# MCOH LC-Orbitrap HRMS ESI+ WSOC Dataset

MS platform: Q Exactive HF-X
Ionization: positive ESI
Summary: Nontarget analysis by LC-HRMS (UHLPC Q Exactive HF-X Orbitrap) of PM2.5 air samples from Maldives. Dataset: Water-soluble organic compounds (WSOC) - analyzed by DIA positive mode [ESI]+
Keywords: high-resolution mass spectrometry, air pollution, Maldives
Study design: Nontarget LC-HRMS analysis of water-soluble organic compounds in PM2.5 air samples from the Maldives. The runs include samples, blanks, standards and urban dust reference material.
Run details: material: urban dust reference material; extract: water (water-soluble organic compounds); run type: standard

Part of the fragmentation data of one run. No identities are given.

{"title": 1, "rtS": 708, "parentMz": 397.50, "m_z": [55.0544,59.0605,67.0542,79.0589,81.0771,91.0593,95.0533,105.0710,115.0541,128.0619], "RelativeIntensity": [0.10,1.00,0.12,0.17,0.10,0.26,0.08,0.11,0.12,0.08]}

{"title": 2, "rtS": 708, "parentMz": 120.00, "m_z": [51.0232,55.0544,65.0386,67.0542,79.0589,91.0592,96.0724,105.0709,106.0662,108.0818], "RelativeIntensity": [0.37,0.37,0.39,0.44,0.51,1.00,0.45,0.36,0.43,0.66]}

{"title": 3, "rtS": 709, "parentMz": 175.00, "m_z": [51.0232,69.0083,75.0251,77.0408,95.0533,126.0462,155.0488,155.0597,156.0877,160.0754], "RelativeIntensity": [0.40,0.21,0.44,0.34,0.22,0.20,1.00,0.27,0.56,0.24]}

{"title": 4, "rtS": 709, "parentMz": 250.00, "m_z": [53.0388,65.0386,77.0407,79.0589,91.0592,95.0533,105.0457,115.0540,128.0618,183.0437], "RelativeIntensity": [0.21,0.24,0.31,0.19,0.46,0.26,0.17,0.49,0.27,1.00]}

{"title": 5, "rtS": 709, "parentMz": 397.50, "m_z": [55.0545,59.0605,67.0543,79.0589,81.0771,91.0593,93.0740,105.0710,115.0541,128.0619], "RelativeIntensity": [0.09,1.00,0.11,0.15,0.09,0.25,0.08,0.11,0.12,0.08]}

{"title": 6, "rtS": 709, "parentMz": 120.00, "m_z": [51.0232,55.0544,65.0386,67.0542,79.0589,91.0592,96.0723,105.0709,106.0662,108.0818], "RelativeIntensity": [0.35,0.35,0.43,0.44,0.50,1.00,0.45,0.35,0.51,0.71]}

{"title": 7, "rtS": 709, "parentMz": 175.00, "m_z": [51.0232,75.0251,77.0408,91.0592,95.0533,126.0462,155.0489,155.0597,156.0877,160.0754], "RelativeIntensity": [0.41,0.43,0.35,0.22,0.23,0.20,1.00,0.28,0.52,0.32]}

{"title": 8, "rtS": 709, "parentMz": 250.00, "m_z": [53.0388,65.0386,77.0408,79.0589,91.0592,95.0533,105.0458,115.0540,128.0618,183.0438], "RelativeIntensity": [0.24,0.26,0.33,0.21,0.51,0.29,0.18,0.55,0.27,1.00]}

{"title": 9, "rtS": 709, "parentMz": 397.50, "m_z": [55.0545,59.0605,67.0543,79.0589,81.0772,91.0593,95.0534,105.0710,115.0541,128.0619], "RelativeIntensity": [0.09,1.00,0.11,0.16,0.10,0.26,0.08,0.11,0.12,0.09]}

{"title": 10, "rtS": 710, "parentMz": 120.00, "m_z": [51.0232,55.0544,65.0386,67.0542,79.0589,91.0592,96.0724,105.0709,106.0662,108.0818], "RelativeIntensity": [0.38,0.36,0.42,0.42,0.50,1.00,0.40,0.34,0.47,0.81]}

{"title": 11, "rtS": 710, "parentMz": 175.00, "m_z": [51.0232,75.0251,77.0408,91.0592,95.0533,147.0914,155.0488,155.0598,156.0877,160.0754], "RelativeIntensity": [0.47,0.49,0.44,0.30,0.26,0.24,1.00,0.31,0.50,0.47]}

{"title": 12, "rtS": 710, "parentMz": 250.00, "m_z": [53.0388,65.0386,77.0408,79.0589,91.0593,95.0533,115.0541,128.0619,152.0619,183.0438], "RelativeIntensity": [0.29,0.34,0.41,0.29,0.65,0.38,0.66,0.37,0.22,1.00]}
